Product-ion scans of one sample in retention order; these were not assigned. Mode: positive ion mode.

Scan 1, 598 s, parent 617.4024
133.086 94, 279.085 94, 280.087 77, 284.185 80, 431.237 104, 505.271 621, 506.281 146, 615.473 123, 615.583 118, 617.402 999

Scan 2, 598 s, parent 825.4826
169.110 109, 184.070 509, 251.165 113, 305.978 999, 306.979 134, 307.978 137, 648.485 146, 766.533 110, 766.569 207, 825.483 253

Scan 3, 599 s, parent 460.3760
150.132 113, 191.099 104, 202.090 108, 222.110 178, 298.101 129, 393.213 106, 403.345 108, 418.328 480, 419.335 196, 460.377 999

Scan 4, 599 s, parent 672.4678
217.084 295, 233.080 295, 235.094 255, 237.072 261, 261.074 433, 279.086 999, 297.096 547, 353.157 438, 409.219 277, 610.470 317

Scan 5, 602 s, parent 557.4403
86.088 87, 101.071 71, 105.065 56, 152.106 62, 225.026 65, 237.109 67, 348.243 84, 514.303 57, 530.431 56, 557.439 999

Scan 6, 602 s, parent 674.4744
219.066 350, 237.072 786, 239.090 811, 261.076 482, 279.083 999, 297.095 759, 325.272 338, 353.161 557, 409.221 434, 617.404 405

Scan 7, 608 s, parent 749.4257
184.073 999, 334.163 187, 352.174 181, 374.158 165, 387.287 156, 471.237 144, 581.227 155, 611.558 155, 745.508 197, 746.491 238

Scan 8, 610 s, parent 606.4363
219.151 184, 276.158 353, 277.155 209, 304.151 416, 322.164 999, 323.169 230, 434.289 408, 546.427 196, 604.425 211, 604.571 192

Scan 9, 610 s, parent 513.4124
50.032 99, 104.050 95, 105.065 100, 142.126 109, 280.294 102, 335.224 120, 336.287 95, 338.292 97, 511.445 94, 513.413 999

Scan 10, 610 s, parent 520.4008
163.108 125, 190.122 130, 191.103 355, 232.130 161, 250.142 999, 251.148 203, 278.138 374, 296.150 306, 408.276 204, 520.401 413

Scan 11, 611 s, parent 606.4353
109.113 197, 111.046 207, 205.106 249, 217.124 309, 233.076 197, 276.156 430, 304.159 199, 322.165 999, 434.293 498, 549.330 225

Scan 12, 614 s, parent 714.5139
184.070 999, 205.088 256, 235.096 294, 269.100 287, 279.085 242, 307.080 660, 325.089 569, 325.165 324, 381.153 261, 577.516 254

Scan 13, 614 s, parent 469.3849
95.084 106, 171.060 115, 229.078 105, 257.256 111, 322.348 207, 326.303 249, 327.304 164, 368.355 151, 467.415 138, 469.386 999

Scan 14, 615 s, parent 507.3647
170.040 259, 211.057 129, 247.173 108, 263.175 136, 283.114 125, 325.293 112, 395.237 328, 476.177 125, 505.345 119, 507.366 999

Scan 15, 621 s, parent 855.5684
415.219 401, 416.221 364, 417.479 197, 433.234 264, 434.249 259, 535.373 192, 667.492 179, 725.554 197, 796.561 252, 855.569 999

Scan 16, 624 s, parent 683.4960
89.052 252, 101.066 562, 233.080 353, 306.132 334, 308.150 616, 311.109 334, 335.217 371, 519.367 999, 520.370 479, 683.493 554

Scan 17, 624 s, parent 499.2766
97.058 216, 109.060 405, 137.053 207, 153.053 290, 181.049 999, 260.131 205, 454.321 283, 496.371 216, 497.408 191, 499.272 184

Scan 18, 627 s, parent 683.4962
101.069 276, 120.961 210, 251.085 210, 288.120 258, 306.131 256, 519.364 999, 520.366 403, 521.357 254, 617.519 172, 683.506 265

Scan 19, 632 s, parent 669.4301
119.081 236, 120.086 154, 177.121 162, 188.099 156, 253.067 322, 614.440 166, 666.390 160, 666.603 427, 667.593 416, 669.434 999

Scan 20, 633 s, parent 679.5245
279.134 292, 320.149 193, 391.256 999, 392.256 253, 409.269 261, 521.387 266, 615.497 326, 676.422 387, 677.435 192, 679.520 271

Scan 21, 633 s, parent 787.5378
113.054 187, 119.083 320, 184.071 999, 194.999 233, 311.105 183, 346.162 256, 346.201 202, 347.162 254, 706.541 199, 787.539 819

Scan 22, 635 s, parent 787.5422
184.070 999, 195.005 172, 328.155 130, 346.164 235, 379.222 180, 617.515 133, 727.515 253, 727.555 249, 785.529 237, 787.542 731

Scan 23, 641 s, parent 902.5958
367.139 221, 406.187 232, 424.204 181, 465.220 225, 535.321 185, 841.558 181, 842.571 174, 899.592 378, 900.593 557, 902.594 999

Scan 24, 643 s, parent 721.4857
135.114 166, 164.987 137, 184.070 293, 520.502 144, 578.514 186, 607.334 150, 608.344 127, 666.486 199, 719.468 999, 721.485 961

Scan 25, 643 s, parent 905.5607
238.071 110, 239.084 139, 321.134 109, 355.070 174, 406.176 152, 423.196 109, 424.209 133, 902.595 999, 903.600 413, 905.560 928

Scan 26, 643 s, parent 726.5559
164.007 270, 279.083 473, 297.098 417, 324.145 270, 512.353 332, 542.491 999, 666.484 949, 667.483 261, 722.661 264, 726.559 303

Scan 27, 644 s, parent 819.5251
115.071 144, 184.071 501, 185.076 174, 265.104 236, 306.108 163, 759.496 163, 760.506 279, 816.553 540, 817.561 321, 819.521 999

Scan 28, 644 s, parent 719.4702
184.071 341, 249.077 234, 264.265 525, 267.085 747, 285.098 495, 341.163 369, 518.490 284, 519.500 238, 536.495 236, 719.471 999

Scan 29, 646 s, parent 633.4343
169.087 101, 319.056 103, 409.175 155, 521.305 361, 522.311 258, 577.374 125, 601.510 124, 631.477 194, 631.577 137, 633.437 999

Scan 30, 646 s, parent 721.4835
177.089 164, 184.070 212, 267.083 296, 342.164 124, 542.495 176, 577.518 146, 666.475 130, 718.485 242, 719.470 545, 721.488 999

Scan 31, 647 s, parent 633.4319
117.084 71, 223.062 77, 249.108 73, 261.183 127, 264.260 101, 409.184 141, 521.309 248, 522.319 131, 577.368 72, 633.432 999

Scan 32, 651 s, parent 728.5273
235.094 295, 255.089 131, 279.085 999, 297.096 470, 353.159 374, 354.161 216, 409.223 261, 542.493 183, 666.478 222, 667.483 179

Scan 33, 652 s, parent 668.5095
205.084 246, 207.101 248, 233.076 229, 235.095 492, 261.072 252, 262.077 202, 279.086 999, 279.144 207, 280.087 170, 297.096 294

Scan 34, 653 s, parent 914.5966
378.192 166, 418.189 135, 438.214 121, 481.254 104, 708.368 100, 722.546 135, 854.579 166, 911.726 101, 913.042 97, 914.595 999

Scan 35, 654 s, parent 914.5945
157.101 109, 226.947 145, 351.104 137, 378.191 117, 400.166 119, 407.174 110, 419.197 123, 633.421 114, 748.485 119, 914.597 999

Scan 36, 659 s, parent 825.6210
295.114 256, 305.982 165, 334.165 999, 352.173 194, 374.159 209, 392.173 175, 448.235 219, 449.235 169, 504.298 265, 821.528 212

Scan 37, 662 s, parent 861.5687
148.088 281, 152.119 171, 341.304 160, 352.112 263, 373.245 189, 465.336 181, 553.457 160, 695.252 200, 722.561 160, 861.567 999

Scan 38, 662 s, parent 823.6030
283.116 260, 295.120 191, 332.151 343, 334.166 999, 352.176 360, 374.162 965, 375.168 177, 392.168 428, 448.231 221, 821.538 326

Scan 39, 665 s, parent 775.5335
123.074 141, 149.142 111, 175.127 116, 184.083 116, 264.095 118, 338.166 103, 647.453 260, 773.514 162, 773.615 104, 775.529 999

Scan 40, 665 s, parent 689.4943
176.072 151, 223.065 191, 267.001 158, 300.064 160, 383.393 164, 528.939 160, 569.688 158, 578.367 207, 630.618 162, 689.498 999

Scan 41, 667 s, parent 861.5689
96.081 202, 152.131 154, 351.111 163, 358.169 197, 409.257 158, 443.263 163, 648.474 149, 749.447 161, 796.523 151, 861.571 999

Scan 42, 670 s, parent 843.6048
124.083 222, 251.086 202, 269.099 468, 407.168 177, 615.493 204, 617.504 167, 649.469 159, 761.599 150, 783.591 165, 843.603 999

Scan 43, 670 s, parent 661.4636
96.085 145, 265.156 139, 297.213 147, 297.236 176, 472.328 139, 477.314 157, 478.316 215, 550.342 217, 607.090 149, 661.467 999

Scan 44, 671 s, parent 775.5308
133.109 62, 188.093 58, 189.084 86, 270.107 77, 325.085 85, 663.409 92, 664.411 59, 771.605 73, 772.588 69, 775.534 999

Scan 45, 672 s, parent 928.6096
111.061 112, 116.077 124, 221.109 104, 247.160 126, 250.966 104, 395.183 124, 434.226 106, 439.199 116, 790.558 122, 928.612 999

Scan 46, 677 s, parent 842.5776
269.100 63, 300.156 84, 346.162 93, 347.167 80, 364.177 83, 365.185 92, 435.284 61, 782.573 68, 783.553 70, 842.578 999

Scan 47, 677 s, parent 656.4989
151.071 141, 179.068 129, 197.077 114, 225.074 999, 226.077 283, 282.132 119, 355.211 129, 477.308 94, 478.323 95, 544.361 142

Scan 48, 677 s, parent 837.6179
295.119 220, 296.116 120, 318.165 141, 346.166 577, 347.167 175, 348.164 141, 364.174 999, 365.177 198, 774.545 135, 834.546 159

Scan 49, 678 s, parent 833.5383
184.073 186, 295.117 584, 296.117 188, 346.162 811, 364.173 527, 476.301 151, 829.574 180, 830.572 437, 831.586 999, 833.535 920

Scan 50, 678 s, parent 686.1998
225.040 431, 225.072 577, 239.091 353, 341.016 351, 355.070 675, 359.029 972, 360.031 301, 429.087 999, 430.089 363, 431.086 402

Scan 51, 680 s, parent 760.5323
184.071 999, 225.074 357, 251.098 163, 323.305 187, 641.505 174, 645.430 165, 757.569 352, 758.500 176, 758.568 281, 760.531 887

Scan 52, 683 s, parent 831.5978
184.069 302, 224.892 131, 277.104 213, 295.120 428, 355.136 437, 661.470 391, 662.467 309, 828.563 215, 829.587 249, 831.596 999

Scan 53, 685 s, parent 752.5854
256.130 104, 274.142 88, 302.140 104, 320.148 999, 321.151 176, 338.158 113, 450.284 80, 709.379 366, 710.383 221, 711.380 275

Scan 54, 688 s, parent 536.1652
281.048 271, 282.049 270, 299.059 999, 299.307 229, 300.061 314, 359.025 484, 415.038 423, 416.034 247, 503.104 214, 519.143 220

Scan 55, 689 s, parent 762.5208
124.081 189, 184.070 214, 265.103 281, 320.147 321, 321.153 248, 649.382 202, 758.542 999, 759.549 424, 760.537 266, 762.529 431

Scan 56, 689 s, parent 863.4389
126.101 141, 129.049 170, 320.149 145, 388.251 181, 414.213 249, 428.254 153, 661.457 168, 745.512 134, 861.577 215, 863.432 999

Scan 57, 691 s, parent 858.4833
119.081 549, 124.080 334, 413.219 281, 414.226 229, 415.211 259, 417.216 200, 427.253 999, 428.256 378, 429.250 209, 573.314 308

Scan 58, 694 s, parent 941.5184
97.074 141, 100.104 129, 101.065 999, 310.091 129, 392.665 124, 415.256 118, 427.252 147, 573.305 118, 771.499 124, 938.686 122

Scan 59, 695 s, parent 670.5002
176.064 55, 177.084 51, 446.253 138, 447.259 97, 558.375 321, 559.375 102, 560.167 48, 560.386 75, 629.371 96, 670.501 999

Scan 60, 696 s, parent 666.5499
174.124 222, 202.117 214, 204.136 715, 205.141 259, 239.084 166, 276.122 999, 277.125 436, 294.130 213, 558.375 395, 663.475 180

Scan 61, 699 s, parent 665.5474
121.059 78, 121.063 139, 174.124 152, 204.136 999, 205.141 134, 248.126 174, 276.123 807, 277.122 376, 294.131 230, 550.355 76

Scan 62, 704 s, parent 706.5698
124.082 317, 151.159 81, 157.096 86, 184.071 999, 185.071 73, 263.023 78, 530.376 85, 563.504 92, 594.392 86, 595.397 83

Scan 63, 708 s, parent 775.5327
132.099 110, 265.073 136, 271.270 115, 278.182 117, 283.074 162, 351.119 106, 489.367 104, 614.528 106, 772.557 107, 775.531 999

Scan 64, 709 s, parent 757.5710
156.092 103, 184.073 196, 223.061 100, 253.069 138, 281.050 83, 299.060 81, 320.151 102, 355.071 125, 646.438 90, 757.569 999

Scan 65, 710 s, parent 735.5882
109.991 116, 391.260 999, 392.261 202, 409.271 243, 410.261 131, 521.398 350, 592.540 122, 624.463 117, 651.527 123, 735.578 241

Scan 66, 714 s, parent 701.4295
86.092 41, 184.070 333, 355.069 41, 568.329 52, 645.366 999, 646.369 469, 646.530 42, 647.368 95, 648.189 49, 701.426 56

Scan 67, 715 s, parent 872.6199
323.114 219, 335.152 252, 364.167 219, 379.169 270, 420.198 206, 453.248 221, 726.587 183, 794.648 206, 870.599 726, 872.614 999

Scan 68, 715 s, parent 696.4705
511.262 384, 567.321 999, 568.331 366, 569.337 280, 623.384 909, 624.391 500, 645.365 294, 693.523 253, 694.530 374, 694.632 223

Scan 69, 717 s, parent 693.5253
204.164 154, 226.950 161, 512.256 260, 567.326 491, 568.327 230, 623.387 827, 624.388 163, 690.681 165, 691.499 209, 693.531 999

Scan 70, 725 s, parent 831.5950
249.080 177, 299.121 183, 304.006 166, 325.095 191, 363.133 177, 427.103 177, 479.049 222, 720.476 166, 829.577 448, 831.593 999

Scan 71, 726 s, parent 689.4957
195.062 157, 221.050 102, 244.847 105, 324.188 97, 341.325 94, 365.941 93, 577.370 218, 685.474 96, 687.544 106, 689.497 999

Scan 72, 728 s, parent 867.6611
101.063 195, 305.101 392, 323.114 999, 362.161 558, 364.157 258, 379.171 315, 380.171 600, 436.228 313, 509.312 364, 865.655 197

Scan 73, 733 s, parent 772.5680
102.060 149, 279.084 200, 285.094 160, 325.106 149, 335.231 182, 391.284 187, 447.263 162, 481.350 230, 554.403 215, 772.568 999

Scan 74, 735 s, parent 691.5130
241.064 47, 291.216 32, 465.246 65, 467.265 36, 577.374 104, 578.375 57, 579.387 121, 689.498 552, 689.678 31, 691.512 999

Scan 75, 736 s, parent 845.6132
178.083 171, 279.084 217, 297.093 173, 465.203 215, 789.540 155, 842.642 388, 842.662 399, 842.782 158, 843.608 471, 845.614 999

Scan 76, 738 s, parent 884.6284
117.084 142, 214.157 149, 255.074 142, 272.158 149, 319.079 163, 325.099 238, 374.171 142, 624.425 144, 801.655 147, 884.623 999

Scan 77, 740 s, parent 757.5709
140.983 112, 158.961 126, 184.093 116, 212.235 125, 479.433 112, 505.107 116, 544.356 112, 559.392 125, 691.510 111, 757.569 999

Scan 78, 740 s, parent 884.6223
205.986 111, 261.087 132, 279.141 122, 297.090 124, 374.163 186, 375.165 163, 496.943 130, 632.552 112, 691.488 111, 884.622 999

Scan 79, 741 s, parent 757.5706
183.778 54, 184.069 135, 195.004 87, 261.167 68, 323.274 56, 392.248 51, 580.533 52, 670.588 56, 692.524 56, 757.571 999

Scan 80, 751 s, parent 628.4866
226.944 83, 341.370 87, 344.868 85, 425.207 86, 552.087 93, 558.692 90, 560.500 999, 561.502 518, 561.578 115, 562.509 194

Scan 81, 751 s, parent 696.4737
181.042 130, 218.913 134, 223.151 143, 311.303 173, 352.239 134, 551.354 145, 560.504 999, 561.508 294, 692.525 170, 694.624 168

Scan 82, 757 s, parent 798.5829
101.065 134, 124.082 194, 184.079 134, 189.041 140, 201.117 134, 434.928 132, 560.502 229, 672.618 144, 686.474 173, 798.583 999

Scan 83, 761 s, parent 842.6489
235.100 224, 279.084 999, 280.086 245, 297.096 922, 298.104 364, 299.108 208, 409.220 212, 703.524 212, 704.514 222, 842.652 295

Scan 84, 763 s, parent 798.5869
193.002 65, 233.176 63, 253.072 145, 309.129 89, 327.142 88, 348.146 94, 658.576 63, 686.458 101, 687.466 134, 798.586 999

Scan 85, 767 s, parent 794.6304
181.047 284, 253.067 156, 302.137 217, 303.143 159, 348.144 999, 349.147 241, 404.209 247, 422.224 155, 725.552 172, 790.555 218

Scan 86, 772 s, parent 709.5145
495.263 488, 551.328 710, 552.333 534, 607.391 817, 608.397 389, 609.398 160, 663.451 999, 664.456 253, 705.516 178, 706.518 206

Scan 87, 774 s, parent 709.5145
495.269 493, 496.273 261, 551.330 999, 552.331 412, 607.393 870, 608.392 455, 609.393 230, 663.457 722, 664.456 420, 665.456 252

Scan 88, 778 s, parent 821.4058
101.070 107, 158.126 138, 158.958 248, 161.103 157, 162.097 188, 226.950 155, 279.084 136, 685.435 999, 686.436 349, 687.438 348

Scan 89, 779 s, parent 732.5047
138.902 195, 184.069 346, 256.915 147, 495.272 325, 569.331 150, 617.508 339, 663.455 389, 686.442 142, 687.440 999, 688.441 755

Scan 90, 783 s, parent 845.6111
164.076 165, 180.114 193, 183.119 125, 203.131 127, 279.087 218, 280.087 178, 297.099 146, 298.101 154, 733.495 145, 845.608 999

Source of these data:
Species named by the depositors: Homo sapiens
Mass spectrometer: maXis
Preparation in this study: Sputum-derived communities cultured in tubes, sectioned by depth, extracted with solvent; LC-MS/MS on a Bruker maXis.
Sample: material: sputum culture section; treatment: untreated
Data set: 3D WinCF Tubes
